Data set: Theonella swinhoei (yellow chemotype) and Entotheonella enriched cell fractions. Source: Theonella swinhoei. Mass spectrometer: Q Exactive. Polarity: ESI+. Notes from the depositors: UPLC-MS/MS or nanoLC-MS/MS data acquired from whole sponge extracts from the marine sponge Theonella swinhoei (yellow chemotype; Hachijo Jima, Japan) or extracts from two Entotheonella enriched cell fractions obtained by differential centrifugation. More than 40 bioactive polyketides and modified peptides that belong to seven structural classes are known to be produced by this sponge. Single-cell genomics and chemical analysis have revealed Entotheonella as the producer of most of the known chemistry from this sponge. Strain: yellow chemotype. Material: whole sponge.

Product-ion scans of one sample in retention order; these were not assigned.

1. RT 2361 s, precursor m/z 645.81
strong (>30%): 149.0235 175.1329 193.9659 211.9767 242.0022 323.0919 324.0994
medium (5-30%): 157.1224 165.9711 212.9803 226.0071 233.1740 255.9652 262.1011 269.9975 306.0898 307.0961 338.1328

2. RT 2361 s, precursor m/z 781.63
strong (>30%): 393.2972 413.2659
medium (5-30%): 167.0340 301.1408
weak (<5%): 168.0373 241.1811 259.1880 281.1729 568.7260 684.8837

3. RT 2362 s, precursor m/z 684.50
strong (>30%): 149.0234 175.1329 359.0282 372.8937
medium (5-30%): 157.1223 167.0340 195.0839 227.2004 233.1746 252.8732 285.0092 328.9040 355.0704 355.8904 356.8982 382.8776 383.8852 457.2633

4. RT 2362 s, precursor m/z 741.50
strong (>30%): 193.9662 211.9768 227.2006 299.0619 310.1586 311.1628 329.1768 347.1875 413.2660 477.1937
medium (5-30%): 167.0341 171.1378 175.1332 242.0027 308.1401 323.0932 324.1001 330.1804

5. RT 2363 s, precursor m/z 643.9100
strong (>30%): 149.0232 175.1330 193.9660 211.9764 242.0030 306.0913 324.1011 338.1309
medium (5-30%): 165.9713 212.9800 226.0085 262.1017 269.9976 285.9904 288.0080 288.0799 307.0981 323.0929

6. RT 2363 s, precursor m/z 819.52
strong (>30%): 193.9662 211.9766 242.0025 306.0911 323.0940 324.1001 329.1763 338.1331 429.2613
medium (5-30%): 262.1009 269.9958 285.9914 288.0799 307.0976 319.0101 344.9902 418.2151 427.2451

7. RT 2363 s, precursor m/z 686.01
strong (>30%): 149.0233
medium (5-30%): 150.0266 157.1225 167.0340 175.1331 233.1743 263.2370 328.9026 355.8900 356.8986 359.0285 372.8938 382.8780 383.8849 502.8987
weak (<5%): 285.0089 299.0622 457.2626

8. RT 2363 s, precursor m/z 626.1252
strong (>30%): 149.0233 175.1329 227.2004 249.9563 355.0695
medium (5-30%): 150.0267 157.1223 193.9660 211.9764 223.0634 233.1744 252.8732 266.9594 285.0093 299.0616 323.0921 359.0280 383.8855

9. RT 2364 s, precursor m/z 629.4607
strong (>30%): 175.1329 227.0126 227.2005 233.1747 249.9560 285.0092 355.0693 357.0181
medium (5-30%): 177.0549 193.9658 211.9766 223.0635 228.2039 299.0609 356.0699 357.0670 359.0276 413.2653

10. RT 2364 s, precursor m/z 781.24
strong (>30%): 393.2971 413.2661
medium (5-30%): 167.0339 301.1403
weak (<5%): 168.0373 241.1799 259.1909 281.1719

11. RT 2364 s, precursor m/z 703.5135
strong (>30%): 149.0234
medium (5-30%): 150.0267 167.0340 175.1330 233.1745 285.0093 355.0698 359.0276
weak (<5%): 151.0286 157.1224 168.0374 299.0615 310.3107 311.3141 329.1781 505.3334 621.4187 701.4786

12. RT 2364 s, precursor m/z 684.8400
strong (>30%): 149.0234 157.1224 175.1329 233.1747 372.8941
medium (5-30%): 176.1364 285.0095 291.2165 328.9038 355.8904 356.8986 359.0281 382.8779 383.8854 457.2635 563.3768 621.4178 679.4614

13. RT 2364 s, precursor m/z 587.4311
strong (>30%): 149.0233 157.1224 175.1330 179.0638 211.9768 317.1811
medium (5-30%): 187.0241 193.9662 213.9224 227.2001 233.1746 315.1480 329.0508 343.1936 411.3632 413.2666 441.1762 447.1864

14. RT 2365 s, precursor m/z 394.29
strong (>30%): 149.0234 150.0267
medium (5-30%): 57.0707 71.0863 151.0282
weak (<5%): 58.0741 72.0896 167.0336 168.0371

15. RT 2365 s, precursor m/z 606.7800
strong (>30%): 149.0233 227.0129 227.2005 229.0087 335.1160 353.1268
medium (5-30%): 157.1222 171.1377 175.1332 222.9915 241.0014 266.9585 319.0115 321.0049 344.9906 354.1296 357.0165 359.0140

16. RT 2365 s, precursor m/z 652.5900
strong (>30%): 147.0652 149.0234 171.1380 227.2005
medium (5-30%): 150.0269 157.1224 172.1413 175.1330 199.1693 211.9767 228.2039 233.1746 284.2946 295.9975 306.0907 311.2941 324.1005 383.8857

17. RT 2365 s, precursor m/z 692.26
strong (>30%): 233.1745 372.8935 413.2659
medium (5-30%): 256.9455 268.1000 291.2165 301.1408 328.9039 355.8912 356.8984 370.8988 382.8779 383.8855 467.2384 468.0178 485.0189 495.0035 502.8994

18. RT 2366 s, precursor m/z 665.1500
strong (>30%): 149.0233 157.1223 175.1329 199.1693 227.2005 233.1746
medium (5-30%): 159.1383 167.0339 176.1365 200.1728 228.2040 285.0093 291.2170 359.0282 383.8856 495.2671
weak (<5%): 234.1779 299.0620

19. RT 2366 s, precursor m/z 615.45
strong (>30%): 149.0233 196.9743 235.0264 249.0424 263.0573 291.0890 307.0996 317.0108 319.0105 321.0065 324.9785 326.9789 337.0211 341.9935 342.9901 344.9897 346.9853 457.1161

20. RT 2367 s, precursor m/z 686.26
strong (>30%): 149.0234 175.1330
medium (5-30%): 150.0268 157.1224 167.0338 233.1745 252.8723 263.2371 285.0091 328.9040 356.8993 359.0282 372.8934 382.8776 383.8856 457.2614
weak (<5%): 245.2261 299.2574

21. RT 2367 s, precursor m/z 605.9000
strong (>30%): 149.0233 227.0133 319.0108 335.1154 353.1267
medium (5-30%): 217.9985 218.9946 222.9907 229.0088 241.0012 263.0579 307.0988 326.9789 331.1216 342.9903 344.9899 354.1299 357.0194

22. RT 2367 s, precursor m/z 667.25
strong (>30%): 233.1745 359.0280 360.0282
medium (5-30%): 199.1693 200.1723 225.0430 227.2006 228.2042 239.0948 254.8885 285.0092 291.2165 299.0621 341.0173 342.9953 355.0689 361.0264 383.8857

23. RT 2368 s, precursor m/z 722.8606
strong (>30%): 171.1379 199.1692 227.2004 255.2316
medium (5-30%): 150.0268 157.1223 167.0338 175.1329 200.1728 228.2036 233.1742 256.2346 311.2941 342.9894 393.2971 413.2659
weak (<5%): 172.1414 307.0991

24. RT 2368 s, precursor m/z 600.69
strong (>30%): 175.1329 217.9985 229.0087 330.1232 341.9928 348.1338 442.2467
medium (5-30%): 233.1749 306.1023 316.0137 322.0238 323.9813 329.0505 331.0508 348.0038 426.2529 436.1070 460.1292

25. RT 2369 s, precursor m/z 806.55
strong (>30%): 301.1407 413.2659 414.2692
medium (5-30%): 171.0054 189.0157 302.1441 316.0135 341.9933 342.9909 415.2726
weak (<5%): 306.1015 307.0983 317.0124 350.0912 416.2739 436.1071 437.1046 462.2155

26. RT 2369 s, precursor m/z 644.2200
strong (>30%): 193.9662 211.9767 324.1006
medium (5-30%): 149.0237 165.9713 175.1330 212.9795 226.0078 242.0026 255.9624 262.1007 269.9967 285.9917 288.0085 288.0803 306.0907 323.0940 338.1327

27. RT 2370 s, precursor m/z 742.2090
strong (>30%): 193.9660 211.9766 310.1586 311.1636 329.1771 347.1871 413.2661 477.1934
medium (5-30%): 175.1328 227.2005 242.0024 299.0624 301.1406 308.1412 323.0939 330.1800 338.1324 414.2689

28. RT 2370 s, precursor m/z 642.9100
strong (>30%): 193.9660 211.9764 306.0903 324.1005
medium (5-30%): 149.0232 165.9711 175.1331 242.0024 262.1009 269.9965 278.0955 285.9918 288.0084 288.0797 290.0956 307.0950 323.0930 338.1329

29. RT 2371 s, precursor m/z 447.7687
strong (>30%): 71.0863 193.9656 211.9762
medium (5-30%): 72.0897 73.0476 105.0338 149.0234 165.9714 212.9808 226.0083 242.0020 244.0189 269.9976 288.0805 323.0939 324.1000 329.1774 338.1330

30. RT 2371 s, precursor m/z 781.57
strong (>30%): 393.2970 413.2656
medium (5-30%): 167.0340 301.1408
weak (<5%): 168.0373 241.1773 242.1824 259.1913 281.1716 357.4182 560.3434

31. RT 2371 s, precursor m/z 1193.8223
strong (>30%): 149.0234 301.1408 413.2660
medium (5-30%): 150.0267 167.0339 171.0052 189.0158 302.1440 414.2692
weak (<5%): 151.0284 168.0371 415.2726

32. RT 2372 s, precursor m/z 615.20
strong (>30%): 149.0234 249.0420 263.0571 291.0885 307.0993 316.0135 317.0118 319.0111 321.0059 324.9786 326.9788 337.0205 341.9938 342.9901 344.9904 346.9867 351.0901 437.1034

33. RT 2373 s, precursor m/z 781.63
strong (>30%): 393.2972 413.2660
medium (5-30%): 167.0340 301.1408
weak (<5%): 168.0373 189.0155 241.1798 281.1725

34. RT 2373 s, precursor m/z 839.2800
strong (>30%): 175.1329 193.9661 199.1694 211.9766 227.2005 233.1749 255.2314 306.0910 323.0940 324.1013
medium (5-30%): 242.0024 269.9966 285.9911 288.0798 305.0812 341.3045 359.0291 413.2679

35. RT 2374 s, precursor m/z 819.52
strong (>30%): 175.1328 193.9659 211.9765 242.0020 306.0905 323.0938 324.1006 329.1766 427.2456 429.2605
medium (5-30%): 262.1010 285.9911 288.0803 301.1413 305.0822 319.0106 338.1317 477.1934

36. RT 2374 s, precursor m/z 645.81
strong (>30%): 149.0234 175.1330 193.9662 211.9766
medium (5-30%): 157.1223 165.9712 194.9691 212.9799 226.0081 233.1743 242.0023 269.9967 285.9917 288.0804 306.0903 307.0956 323.0937 324.1004

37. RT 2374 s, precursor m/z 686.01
strong (>30%): 149.0233 175.1329
medium (5-30%): 150.0265 157.1222 159.1378 167.0337 176.1361 233.1747 285.0099 291.2159 328.9015 356.8985 359.0268 372.8937 382.8773 383.8858 457.2630 679.4576

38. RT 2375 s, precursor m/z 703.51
strong (>30%): 149.0234
medium (5-30%): 150.0267 157.1224 167.0340 175.1330 233.1747 329.1778 355.0697
weak (<5%): 151.0285 285.0094 299.0615 310.3106 311.3146 347.1890 359.0282 362.1382 563.3766 679.4614

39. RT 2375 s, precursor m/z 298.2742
strong (>30%): 57.0708 67.0550 69.0707 71.0863 81.0705 83.0862 85.1018 89.0603 95.0861 97.1017 109.1015 111.1172 121.1015
medium (5-30%): 55.0551 107.0859 123.1171 135.1169 283.0298

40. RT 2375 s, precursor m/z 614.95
strong (>30%): 149.0233 235.0266 249.0422 263.0577 307.0992 317.0108 319.0108 321.0058 324.9789 326.9792 337.0212 341.9930 342.9901 344.9905 346.9861 351.0884 437.1051 457.1156

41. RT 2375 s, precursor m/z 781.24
strong (>30%): 393.2972 413.2659
medium (5-30%): 167.0338 301.1406
weak (<5%): 168.0372 241.1791 259.1902 260.1933 281.1716 413.3226

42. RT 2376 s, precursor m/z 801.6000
strong (>30%): 167.0339 413.2659
medium (5-30%): 168.0371 301.1407 353.1264
weak (<5%): 169.0386 171.0054 189.0160 335.1154 384.6845 387.8229 483.1301 550.3774 625.4620

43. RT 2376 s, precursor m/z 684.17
strong (>30%): 149.0234 157.1224 175.1329 227.2005 233.1746 372.8936 382.8781 383.8853
medium (5-30%): 195.0839 199.1692 200.1729 228.2040 254.8882 328.9041 356.8982 359.0278 457.2646 502.8988

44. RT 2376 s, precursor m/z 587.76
strong (>30%): 149.0234 175.1330 211.9766 317.1811
medium (5-30%): 157.1224 179.0639 193.9660 205.0559 227.2000 228.2038 233.1752 311.0402 329.0502 335.0612 413.2669 429.3087 441.1764 447.1866

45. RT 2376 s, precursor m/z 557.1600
strong (>30%): 167.0339 168.0688 175.1329 274.0134
medium (5-30%): 157.1224 211.9744 233.1746 306.1015 307.0996 316.0133 317.0115 336.1740 337.1816 341.9926 342.9907 350.0916 351.0893 413.2657

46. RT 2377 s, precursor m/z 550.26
strong (>30%): 221.9610 239.9715 266.9585
medium (5-30%): 117.0913 140.0818 149.0234 165.9711 181.9662 193.9659 211.9770 222.9647 240.9751 246.0339 248.9475 265.9538 267.9618 283.9615 288.0804

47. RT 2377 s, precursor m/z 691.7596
strong (>30%): 233.1747 372.8938 382.8774 413.2661
medium (5-30%): 234.1783 251.1846 256.9456 265.9502 268.0996 291.2162 309.2269 328.9031 356.8990 370.8986 383.8861 467.2385 485.0180 502.8985

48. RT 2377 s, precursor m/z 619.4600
strong (>30%): 149.0234 193.9660 211.9765 242.0024 306.0909 323.0939 338.1317
medium (5-30%): 175.1330 209.9814 226.0085 244.0175 262.1014 269.9979 285.9914 288.0792 324.1011 351.0887 418.2155

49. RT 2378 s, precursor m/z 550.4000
strong (>30%): 221.9610 239.9714 266.9585
medium (5-30%): 140.0818 149.0233 165.9711 181.9661 193.9657 208.0180 211.9765 222.9644 240.9748 246.0337 248.9480 265.9533 267.9614 283.9607 288.0805

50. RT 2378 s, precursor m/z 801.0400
strong (>30%): 167.0338
medium (5-30%): 168.0374 235.2166 413.2655 483.4828 754.3186
weak (<5%): 185.1802

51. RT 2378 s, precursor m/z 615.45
strong (>30%): 149.0234 249.0423 263.0570 289.0877 291.0882 307.0989 317.0110 319.0107 321.0064 324.9784 326.9794 341.9927 342.9904 344.9907 346.9852 351.0889 457.1168
medium (5-30%): 337.0208

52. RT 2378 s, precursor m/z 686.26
strong (>30%): 149.0233 175.1329
medium (5-30%): 157.1223 159.1379 167.0340 233.1745 245.2266 263.2362 285.0097 299.2568 356.8982 359.0269 372.8935 382.8777 383.8854 679.4606
weak (<5%): 150.0269 457.2617

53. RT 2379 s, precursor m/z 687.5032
strong (>30%): 233.1744 245.2263 263.2366 298.2737 299.2574 685.4848
medium (5-30%): 280.2644 281.2465 291.2156 299.0593 309.2253 315.1604 355.0706 359.0254 361.0269 389.1611 462.1909 465.2415

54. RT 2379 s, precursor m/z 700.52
strong (>30%): 227.2005 233.1746 310.3100 328.1806 329.1774 355.0695 359.0281
medium (5-30%): 285.0095 291.2163 299.0611 311.1658 311.2918 346.1901 347.1888 413.2658 505.3333 621.4160 679.4580

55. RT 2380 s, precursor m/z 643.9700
strong (>30%): 193.9661 211.9766 323.0936 324.1007
medium (5-30%): 149.0233 165.9711 175.1332 212.9808 226.0079 242.0023 255.9658 262.1003 269.9968 285.9918 288.0077 288.0801 306.0904 338.1323

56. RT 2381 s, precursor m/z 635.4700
strong (>30%): 171.1380 227.2005
medium (5-30%): 149.0234 172.1413 193.9660 211.9766 221.9613 228.2037 239.9712 242.0019 266.9585 306.0902 323.0930 324.1004 379.0834 491.2076
weak (<5%): 175.1331 199.1689

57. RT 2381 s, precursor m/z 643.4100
strong (>30%): 193.9662 211.9766 323.0939 324.1005
medium (5-30%): 149.0234 165.9712 212.9805 226.0074 242.0019 262.1016 269.9971 285.9919 288.0081 288.0801 305.0836 306.0901 307.0965 338.1310

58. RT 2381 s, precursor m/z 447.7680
strong (>30%): 71.0863 193.9660 211.9764
medium (5-30%): 72.0895 73.0475 91.0580 105.0340 149.0234 165.9711 167.0553 207.0651 226.0077 242.0019 269.9967 323.0930 329.1777 338.1334 359.0280

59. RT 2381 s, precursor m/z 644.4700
strong (>30%): 193.9662 211.9766 324.1010
medium (5-30%): 149.0232 165.9711 175.1328 212.9804 226.0079 242.0023 255.9621 269.9971 285.9917 288.0082 288.0797 305.0820 306.0904 323.0938 338.1326

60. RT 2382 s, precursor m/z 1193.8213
strong (>30%): 149.0234 301.1407 413.2659
medium (5-30%): 150.0267 167.0338 171.0052 189.0157 302.1440 414.2693
weak (<5%): 151.0285 168.0375 415.2724

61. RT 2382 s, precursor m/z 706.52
strong (>30%): 199.1692 227.2004 255.2316
medium (5-30%): 200.1726 228.2039 233.1745 256.2348 291.2145
weak (<5%): 234.1779 251.1851 263.2360 309.2273 355.0692 447.2916 505.3338 563.3759 621.4186 679.4576

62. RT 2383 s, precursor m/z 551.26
strong (>30%): 221.9608 239.9714 266.9583
medium (5-30%): 140.0818 149.0234 165.9712 181.9659 193.9659 208.0180 211.9765 222.9643 240.9745 246.0336 248.9478 265.9493 267.9615 283.9612 288.0802

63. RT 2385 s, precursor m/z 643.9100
strong (>30%): 193.9662 211.9767 306.0901 323.0938 324.1010
medium (5-30%): 149.0232 165.9713 175.1333 212.9811 226.0079 242.0025 255.9626 262.1014 269.9967 285.9917 288.0079 288.0799 338.1319

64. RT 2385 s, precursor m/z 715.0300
strong (>30%): 227.2005 233.1746 291.2165
medium (5-30%): 229.0090 234.1780 309.2260 323.1663 342.1960 343.1936 359.0270 413.2653 416.1457 447.2912 465.2454 505.3330 563.3758 621.4184 679.4584

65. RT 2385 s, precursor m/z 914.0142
strong (>30%): 193.9658 211.9767 212.9842 221.9612 233.1749 235.9765 239.9718 246.0332 249.9563 266.9582 288.0807 425.8260 481.8175 482.8177 523.3935 524.4158
medium (5-30%): 252.0075 443.8377

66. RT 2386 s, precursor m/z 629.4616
strong (>30%): 175.1330 223.0638 227.2006 249.9564 285.0093 299.0614 355.0698 356.0700 359.0280
medium (5-30%): 193.9658 211.9764 225.0425 227.0124 233.1749 286.0125 300.0624 357.0180 357.0669

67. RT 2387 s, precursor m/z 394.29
strong (>30%): 149.0234 150.0267
medium (5-30%): 57.0707 71.0863 151.0285
weak (<5%): 58.0741 72.0897 167.0338 168.0375

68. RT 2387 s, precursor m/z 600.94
strong (>30%): 175.1330 217.9982 229.0085 316.0140 330.1229 341.9928 348.1334 442.2471
medium (5-30%): 306.1024 322.0237 324.1122 331.0494 331.1203 342.9902 348.0040 350.0920 426.2531 436.1071

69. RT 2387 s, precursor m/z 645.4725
strong (>30%): 149.0233 193.9660 211.9765
medium (5-30%): 157.1223 165.9712 175.1328 194.9694 212.9799 226.0077 242.0024 244.0178 269.9967 285.9920 288.0806 306.0905 323.0936 324.1008 338.1329

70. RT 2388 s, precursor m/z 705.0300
strong (>30%): 149.0233 157.1223 175.1329 233.1745
medium (5-30%): 150.0267 159.1381 171.1378 176.1361 199.1690 227.2003 255.2316 285.0098 291.2153 299.0609 359.0289 505.3314 621.4181 679.4587

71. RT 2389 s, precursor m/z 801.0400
strong (>30%): 167.0336 413.2658
medium (5-30%): 168.0372 301.1393 353.1262 357.2063
weak (<5%): 259.1918 279.1587 335.1177 483.1343 565.6481 655.2394 746.7643

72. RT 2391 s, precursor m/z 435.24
strong (>30%): 149.0233
medium (5-30%): 98.9846 127.1118 150.0266 167.0338 219.9901
weak (<5%): 95.0860 101.0601 109.1015 133.0859 196.9742 209.0400 217.9886 221.9851 227.2005 238.0006 417.1535 433.1495

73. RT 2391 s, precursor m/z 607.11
strong (>30%): 149.0233 171.1378 227.0128 227.2003 229.0084 335.1156 353.1265 359.0138
medium (5-30%): 157.1221 175.1327 199.1689 222.9910 241.0012 266.9585 354.1297 357.0179 371.0063 483.1336

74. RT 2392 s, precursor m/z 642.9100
strong (>30%): 193.9660 211.9764 324.1008
medium (5-30%): 149.0233 165.9711 175.1325 226.0076 242.0023 262.1014 269.9967 285.9916 288.0081 288.0802 305.0815 306.0901 323.0934 338.1321 418.2143
